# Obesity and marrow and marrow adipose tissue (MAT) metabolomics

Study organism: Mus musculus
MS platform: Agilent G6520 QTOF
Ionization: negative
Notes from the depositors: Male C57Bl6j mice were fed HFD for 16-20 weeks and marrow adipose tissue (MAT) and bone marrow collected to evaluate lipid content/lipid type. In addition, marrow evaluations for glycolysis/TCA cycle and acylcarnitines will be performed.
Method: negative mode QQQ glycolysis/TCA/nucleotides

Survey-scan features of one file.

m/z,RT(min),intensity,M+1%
390.020,2.33,6.2e2,-
208.933,2.35,8.9e2,-
593.198,2.35,4.3e2,-
489.140,2.35,3.9e2,-
330.919,2.36,3.8e2,-
585.345,2.38,2.9e2,-
473.283,2.40,6.4e2,-
321.211,2.41,6.4e2,-
116.071,2.43,5.2e2,-
289.049,2.43,3.5e2,-
195.811,2.43,3.0e2,-
248.047,2.45,8.2e2,-
307.196,2.45,5.4e2,-
253.217,2.46,6.1e2,-
593.191,2.46,5.5e2,-
289.055,2.46,4.6e2,-
293.180,2.48,8.6e2,-
172.958,2.50,8.4e2,-
160.842,2.50,4.5e2,-
194.906,2.51,4.7e2,-
353.206,2.53,4.8e2,-
279.162,2.53,3.9e2,-
258.923,2.60,6.3e2,-
160.841,2.60,5.1e2,-
149.046,2.60,4.0e2,-
283.072,2.61,7.3e2,-
162.839,2.61,5.2e2,-
339.321,2.61,3.3e2,-
286.913,2.63,1.1e3,-
210.931,2.63,7.8e2,-
311.295,2.68,6.3e2,-
330.920,2.68,3.0e2,-
191.054,2.70,4.7e2,-
392.021,2.73,8.2e2,-
261.057,2.75,3.6e2,-
322.167,2.76,7.3e2,-
112.050,2.76,5.5e2,-
172.035,2.76,4.8e2,-
325.019,2.76,3.9e2,-
468.997,2.78,9.9e2,-
116.071,2.83,6.0e2,-
210.931,2.86,6.0e2,-
160.842,2.86,5.3e2,-
303.235,2.86,4.0e2,-
191.059,2.88,4.8e2,-
176.045,2.88,3.6e2,-
286.912,2.89,9.6e2,-
245.185,2.89,7.9e2,-
120.038,2.89,3.5e2,-
393.018,2.91,4.7e2,-
285.273,2.91,4.6e2,-
168.991,2.91,4.3e2,-
135.049,2.91,3.9e2,-
134.894,2.93,3.8e2,-
546.971,2.93,3.3e2,-
253.217,2.94,1.1e3,-
207.069,2.94,9.2e2,-
443.137,2.94,5.7e2,-
277.145,2.96,4.8e2,-
191.055,2.99,4.7e2,-
241.218,3.01,9.0e2,-
390.022,3.04,1.1e3,-
312.045,3.04,5.7e2,-
258.920,3.04,4.6e2,-
393.016,3.06,4.4e2,-
130.087,3.09,4.7e2,-
210.069,3.13,8.1e2,-
89.024,3.14,1.0e3,-
392.017,3.16,6.8e2,-
487.280,3.16,4.1e2,-
149.046,3.18,4.9e2,-
430.127,3.23,4.4e2,-
443.136,3.36,5.6e2,-
120.038,3.36,4.7e2,-
477.228,3.36,4.1e2,-
253.215,3.41,7.9e2,-
347.132,3.44,3.6e2,-
160.840,3.44,3.2e2,-
245.180,3.46,8.6e2,-
403.195,3.46,6.4e2,-
191.056,3.46,4.6e2,-
393.021,3.46,3.2e2,-
113.024,3.48,3.3e2,-
303.232,3.49,4.3e2,-
585.342,3.49,3.5e2,-
277.144,3.51,6.6e2,-
493.231,3.52,3.7e2,-
274.051,3.52,3.2e2,-
392.023,3.54,6.3e2,-
154.946,3.54,4.6e2,-
294.177,3.56,4.4e2,-
217.054,3.57,4.4e2,-
272.883,3.57,4.1e2,-
282.252,3.61,7.8e2,-
477.236,3.61,3.9e2,-
285.271,3.61,2.8e2,-
373.183,3.62,4.9e2,-
345.151,3.67,5.1e2,-
364.885,3.67,4.0e2,-
419.198,3.69,4.5e2,-
489.272,3.69,4.5e2,-
403.197,3.71,4.7e2,-
312.907,3.72,6.1e2,-
280.233,3.72,4.4e2,-
234.922,3.74,7.0e2,-
233.924,3.77,6.4e2,-
285.270,3.77,4.7e2,-
268.901,3.81,4.5e2,-
193.086,3.81,4.0e2,-
162.840,3.81,3.4e2,-
311.167,3.82,4.8e2,-
303.229,3.84,4.7e2,-
171.138,3.86,6.3e2,-
241.216,3.86,5.7e2,-
124.991,3.86,4.7e2,-
330.924,3.87,5.3e2,-
277.142,3.89,6.1e2,-
330.918,3.89,3.6e2,-
258.921,3.91,1.0e3,-
221.078,3.91,3.9e2,-
585.341,3.91,3.2e2,-
336.899,3.92,4.2e2,-
285.271,3.92,3.2e2,-
199.006,3.94,3.8e2,-
253.219,3.96,9.8e2,-
171.136,3.99,6.2e2,-
171.101,3.99,3.6e2,-
391.019,4.01,4.0e2,-
124.991,4.02,4.6e2,-
168.989,4.02,4.0e2,-
130.087,4.04,6.8e2,-
241.218,4.04,5.6e2,-
157.123,4.06,9.7e2,-
272.884,4.06,4.9e2,-
980.014,4.06,4.8e2,-
261.056,4.07,6.4e2,-
207.069,4.09,1.1e3,-
289.132,4.11,9.0e2,-
217.106,4.11,7.1e2,-
160.841,4.11,3.8e2,-
273.130,4.12,5.1e2,-
280.237,4.12,3.9e2,-
311.169,4.14,3.5e2,-
269.245,4.15,6.2e2,-
143.107,4.19,9.1e2,-
253.216,4.20,8.2e2,-
187.098,4.22,4.4e2,-
209.063,4.24,4.2e2,-
162.838,4.24,3.4e2,-
258.921,4.27,6.7e2,-
370.865,4.27,3.5e2,-
112.051,4.29,8.1e2,-
241.216,4.29,5.6e2,-
366.885,4.29,4.7e2,-
227.201,4.30,8.2e2,-
421.223,4.32,4.1e2,-
187.096,4.35,2.9e2,-
253.218,4.37,1.0e3,-
277.145,4.39,6.4e2,-
292.891,4.39,6.2e2,-
59.013,4.40,5.9e2,-
487.281,4.40,4.7e2,-
154.946,4.40,4.3e2,-
325.019,4.42,6.8e2,-
176.045,4.42,3.7e2,-
261.056,4.44,5.6e2,-
171.101,4.45,4.0e2,-
287.912,4.47,6.0e2,-
312.905,4.47,5.0e2,-
233.925,4.49,6.6e2,-
261.060,4.50,6.3e2,-
194.906,4.50,4.9e2,-
248.043,4.50,3.8e2,-
364.890,4.52,7.8e2,-
303.234,4.52,4.6e2,-
269.246,4.54,5.3e2,-
487.280,4.54,5.3e2,-
285.269,4.54,4.3e2,-
366.887,4.54,3.9e2,-
168.989,4.54,3.8e2,-
258.920,4.57,6.8e2,-
217.108,4.57,6.7e2,-
135.035,4.59,3.1e2,-
274.052,4.64,4.4e2,-
280.237,4.64,4.3e2,-
162.837,4.64,3.2e2,-
227.202,4.69,6.5e2,-
194.905,4.69,3.9e2,-
312.906,4.70,4.0e2,-
282.253,4.74,6.0e2,-
310.899,4.80,6.3e2,-
303.233,4.80,3.9e2,-
171.138,4.83,3.6e2,-
248.042,4.85,3.5e2,-
277.146,4.87,5.6e2,-
366.887,4.87,5.2e2,-
242.177,4.88,4.2e2,-
282.250,4.90,7.7e2,-
287.912,4.90,5.0e2,-
154.946,4.90,5.0e2,-
345.089,4.92,3.5e2,-
134.894,4.93,4.2e2,-
268.903,4.95,3.8e2,-
249.972,4.95,3.3e2,-
325.183,4.95,3.2e2,-
364.890,5.03,7.0e2,-
245.044,5.07,3.9e2,-
160.842,5.12,5.2e2,-
279.231,5.13,6.6e2,-
339.034,5.17,3.1e2,-
234.922,5.20,6.7e2,-
162.839,5.30,3.8e2,-
292.892,5.37,7.1e2,-
269.247,5.37,4.0e2,-
233.923,5.40,6.7e2,-
310.902,5.40,5.9e2,-
279.234,5.42,8.4e2,-
242.179,5.43,7.0e2,-
194.904,5.43,3.9e2,-
366.890,5.46,3.7e2,-
282.250,5.46,3.1e2,-
364.889,5.48,6.6e2,-
277.144,5.48,5.5e2,-
241.217,5.48,3.7e2,-
258.921,5.50,4.8e2,-
194.908,5.51,2.8e2,-
233.926,5.53,6.3e2,-
287.913,5.55,3.3e2,-
310.900,5.56,5.3e2,-
585.344,5.58,3.7e2,-
253.216,5.60,4.1e2,-
269.250,5.61,3.8e2,-
242.176,5.63,1.0e3,-
282.252,5.66,4.4e2,-
249.031,5.68,8.9e2,-
227.200,5.68,5.6e2,-
116.072,5.70,4.5e2,-
311.168,5.71,3.2e2,-
253.219,5.73,4.8e2,-
194.905,5.75,3.7e2,-
325.017,5.76,4.0e2,-
366.888,5.83,3.3e2,-
247.039,5.85,1.0e3,-
207.071,5.86,7.5e2,-
258.919,5.88,4.1e2,-
332.859,5.91,6.3e2,-
282.252,5.95,4.5e2,-
310.903,5.96,4.8e2,-
119.035,5.96,3.6e2,-
364.891,5.98,6.0e2,-
233.922,6.01,4.2e2,-
284.269,6.03,1.1e3,-
207.069,6.03,9.4e2,-
253.219,6.03,5.3e2,-
121.028,6.05,7.3e2,-
364.885,6.18,5.5e2,-
325.019,6.19,5.4e2,-
253.216,6.21,3.7e2,-
210.931,6.29,6.4e2,-
279.234,6.31,8.4e2,-
249.031,6.31,7.5e2,-
292.890,6.36,4.7e2,-
310.899,6.38,4.1e2,-
277.145,6.58,4.4e2,-
279.233,6.61,9.4e2,-
172.956,6.61,9.3e2,-
330.921,6.61,5.8e2,-
233.926,6.61,4.5e2,-
119.035,6.63,6.4e2,-
116.072,6.63,4.2e2,-
269.247,6.63,3.8e2,-
282.252,6.63,3.5e2,-
210.930,6.64,8.8e2,-
227.200,6.64,3.1e2,-
258.920,6.66,5.3e2,-
287.911,6.66,3.6e2,-
233.922,6.71,4.4e2,-
256.235,6.74,8.5e2,-
325.022,6.74,5.8e2,-
325.017,6.76,4.5e2,-
227.202,6.77,4.5e2,-
325.017,7.06,4.7e2,-
249.034,7.24,5.5e2,-
288.908,7.37,5.6e2,-
310.898,7.39,3.1e2,-
479.070,7.40,6.8e2,-
208.933,7.40,5.8e2,-
282.250,7.42,3.6e2,-
325.017,7.44,5.6e2,-
495.042,7.44,3.6e2,-
249.031,7.64,4.5e2,-
247.040,7.65,1.1e3,-
249.035,7.65,4.2e2,-
325.015,7.65,4.2e2,-
208.933,7.72,4.3e2,-
175.042,7.74,6.4e2,-
281.251,7.85,8.3e2,-
232.926,8.00,9.6e2,-
175.044,8.02,5.1e2,-
247.041,8.05,1.1e3,-
249.032,8.05,6.1e2,-
279.235,8.13,5.3e2,-
207.069,8.15,3.8e2,-
256.236,8.23,8.0e2,-
286.909,8.23,5.0e2,-
286.912,8.35,6.4e2,-
163.026,8.40,7.2e2,-
277.140,8.40,3.3e2,-
163.024,8.43,7.3e2,-
128.035,8.52,1.1e3,-
253.217,8.52,5.1e2,-
227.202,8.52,5.0e2,-
284.268,8.57,9.8e2,-
175.043,8.60,6.7e2,-
141.017,8.63,4.6e2,-
282.253,8.90,4.2e2,-
128.036,9.00,5.0e2,-
232.923,9.28,4.8e2,-
256.239,9.29,7.8e2,-
141.017,9.34,4.7e2,-
253.215,9.44,4.7e2,-
141.017,9.49,4.3e2,-
227.200,9.59,3.9e2,-
232.926,9.61,4.0e2,-
277.142,9.61,3.8e2,-
500.636,9.79,1.1e3,-
502.633,9.79,1.1e3,-
442.680,9.79,1.0e3,-
282.255,9.79,3.0e2,-
112.016,9.81,1.1e3,-
210.842,9.81,9.6e2,-
284.270,9.81,9.3e2,-
472.718,9.81,6.4e2,-
327.018,9.81,4.7e2,-
176.985,9.83,4.9e2,-
260.848,9.84,5.0e2,-
238.883,9.86,9.2e2,-
258.919,9.86,8.7e2,-
304.857,9.86,5.0e2,-
298.840,9.86,4.6e2,-
59.014,9.88,1.1e3,-
238.885,9.88,7.8e2,-
112.051,9.88,5.4e2,-
136.893,9.88,4.2e2,-
460.766,9.88,3.5e2,-
234.923,9.89,6.2e2,-
274.054,9.89,4.9e2,-
339.036,9.89,4.8e2,-
246.901,9.89,4.7e2,-
257.928,9.89,4.0e2,-
487.271,9.89,3.6e2,-
248.839,9.91,1.1e3,-
134.899,9.91,1.0e3,-
252.831,9.91,7.3e2,-
326.760,9.91,6.6e2,-
292.891,9.91,5.4e2,-
232.997,9.91,5.3e2,-
492.680,9.91,4.8e2,-
432.722,9.91,4.4e2,-
176.042,9.91,4.3e2,-
538.691,9.91,4.3e2,-
478.736,9.91,3.3e2,-
227.201,9.92,6.2e2,-
422.768,9.92,4.6e2,-
548.639,9.92,3.5e2,-
279.236,9.94,7.5e2,-
195.052,9.94,4.8e2,-
297.082,9.94,4.8e2,-
480.732,9.94,4.5e2,-
532.676,9.94,4.3e2,-
339.034,9.96,5.3e2,-
346.866,9.96,4.7e2,-
318.804,9.96,4.3e2,-
414.760,9.96,4.2e2,-
404.805,9.96,3.4e2,-
122.968,9.97,8.6e2,-
240.883,9.97,6.0e2,-
327.014,9.97,4.4e2,-
536.695,9.97,3.6e2,-
274.879,9.97,3.4e2,-
223.047,9.99,4.2e2,-
468.781,9.99,2.8e2,-
258.922,10.01,1.0e3,-
420.777,10.01,6.1e2,-
246.895,10.01,4.6e2,-
538.685,10.01,4.4e2,-
416.753,10.01,3.6e2,-
272.796,10.02,6.4e2,-
504.632,10.02,4.1e2,-
111.000,10.02,3.5e2,-
287.911,10.04,5.5e2,-
522.720,10.04,4.7e2,-
312.908,10.04,4.1e2,-
442.676,10.04,3.7e2,-
296.845,10.06,5.1e2,-
222.932,10.06,4.4e2,-
200.889,10.07,9.1e2,-
480.725,10.07,5.7e2,-
482.726,10.07,4.4e2,-
316.808,10.09,1.0e3,-
